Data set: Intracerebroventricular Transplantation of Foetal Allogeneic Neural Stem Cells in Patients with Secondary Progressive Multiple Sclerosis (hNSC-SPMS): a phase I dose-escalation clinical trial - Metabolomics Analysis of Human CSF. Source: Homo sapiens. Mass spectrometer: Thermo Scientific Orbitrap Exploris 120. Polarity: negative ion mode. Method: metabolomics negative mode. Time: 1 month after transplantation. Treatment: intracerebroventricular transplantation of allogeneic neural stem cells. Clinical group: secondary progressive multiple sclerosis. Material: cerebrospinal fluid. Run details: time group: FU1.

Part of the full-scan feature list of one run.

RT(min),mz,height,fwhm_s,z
0.72,436.9642,5.3e5,8,-
0.72,950.9279,5.0e5,6,-
0.72,579.9664,4.9e5,6,-
0.72,591.9472,4.5e5,6,-
0.72,620.9679,4.0e5,7,-
0.72,100.0097,3.6e5,6,-
0.72,750.9802,3.2e5,2,-
0.72,370.9924,3.1e5,5,-
0.72,830.9487,3.0e5,3,-
0.72,738.9137,2.8e5,7,-
0.72,624.9316,2.7e5,7,-
0.72,615.9534,2.6e5,2,-
0.72,658.9761,2.3e5,8,-
0.72,443.0135,1.9e5,4,-
0.72,743.9728,1.5e5,2,-
0.73,591.0250,1.2e6,7,1
0.73,143.0212,9.4e5,7,-
0.73,360.9895,7.8e5,8,-
0.73,518.9674,7.3e5,6,-
0.73,884.9565,6.7e5,6,1
0.73,926.9672,4.5e5,7,-
0.73,553.9881,4.4e5,6,-
0.73,628.4775,4.2e5,1,-
0.73,782.9574,2.8e5,6,-
0.73,734.9471,2.5e5,6,-
0.73,788.9369,2.3e5,7,-
0.73,742.4577,2.2e5,5,-
0.73,288.9894,2.0e5,4,-
0.73,772.9063,1.9e5,6,-
0.73,553.9468,1.9e5,4,-
0.73,740.9792,1.8e5,5,-
0.73,442.9926,7.6e5,8,-
0.73,607.4724,4.7e5,6,-
0.73,640.4581,4.6e5,5,-
0.73,594.9898,4.1e5,6,-
0.73,553.9597,2.9e5,6,-
0.73,633.4501,2.4e5,2,-
0.73,697.9116,2.4e5,6,-
0.73,706.9342,2.2e5,3,-
0.73,820.9166,2.2e5,6,-
0.73,314.0780,1.8e5,6,-
0.73,764.9760,1.7e5,5,-
0.74,278.9864,3.6e5,8,-
0.74,509.9438,3.1e5,5,-
0.74,502.9362,2.6e5,8,-
0.74,127.0377,2.2e5,7,-
0.74,476.9575,1.5e5,4,-
0.74,166.9938,1.2e6,8,-
0.74,84.9907,1.2e6,7,-
0.74,669.4789,3.3e5,4,-
0.74,870.9396,2.2e5,4,-
0.74,241.0564,1.9e5,4,-
0.74,386.0114,1.5e5,2,-
0.74,580.4678,1.3e5,3,-
0.74,659.9524,9.3e5,6,-
0.74,164.9781,5.3e5,5,-
0.74,599.4566,3.8e5,6,1
0.74,570.9415,3.7e5,5,-
0.74,806.9183,3.1e5,6,-
0.74,754.4376,2.5e5,6,-
0.74,847.9207,2.3e5,6,-
0.74,880.9056,2.3e5,6,-
0.74,408.9693,2.3e5,4,-
0.74,690.9035,2.0e5,6,-
0.74,517.4532,1.8e5,4,-
0.74,826.8865,1.4e5,2,-
0.75,762.9608,1.3e6,6,1
0.75,346.0189,1.3e6,7,1
0.75,396.9717,1.2e6,8,-
0.75,91.0221,1.1e6,6,-
0.75,556.9442,8.8e5,7,-
0.75,232.9655,7.4e5,9,-
0.75,426.9613,7.2e5,7,-
0.75,504.9711,6.9e5,6,-
0.75,662.9086,5.5e5,6,-
0.75,614.9289,4.4e5,7,-
0.75,483.9657,3.8e5,5,-
0.75,517.9574,3.6e5,5,-
0.75,679.9201,3.6e5,6,-
0.75,538.9648,3.4e5,6,-
0.75,618.9230,3.3e5,5,-
0.75,585.9364,3.0e5,6,-
0.75,675.8982,2.7e5,5,-
0.75,585.9652,2.5e5,4,-
0.75,656.9111,2.4e5,6,-
0.75,746.4225,2.4e5,5,-
0.75,712.9839,2.2e5,2,-
0.75,667.9676,2.1e5,2,-
0.75,428.9770,2.0e5,8,-
0.75,414.0065,1.9e5,6,-
0.75,679.9492,1.9e5,3,-
0.75,794.9654,1.3e5,2,-
0.75,638.9473,1.4e6,7,-
0.75,720.9503,1.1e6,7,-
0.75,639.9564,1.1e6,6,-
0.75,651.9370,1.0e6,5,-
0.75,802.9534,9.8e5,6,-
0.75,524.9675,8.3e5,6,-
0.75,610.9354,7.8e5,6,1
0.75,314.9687,7.3e5,8,-
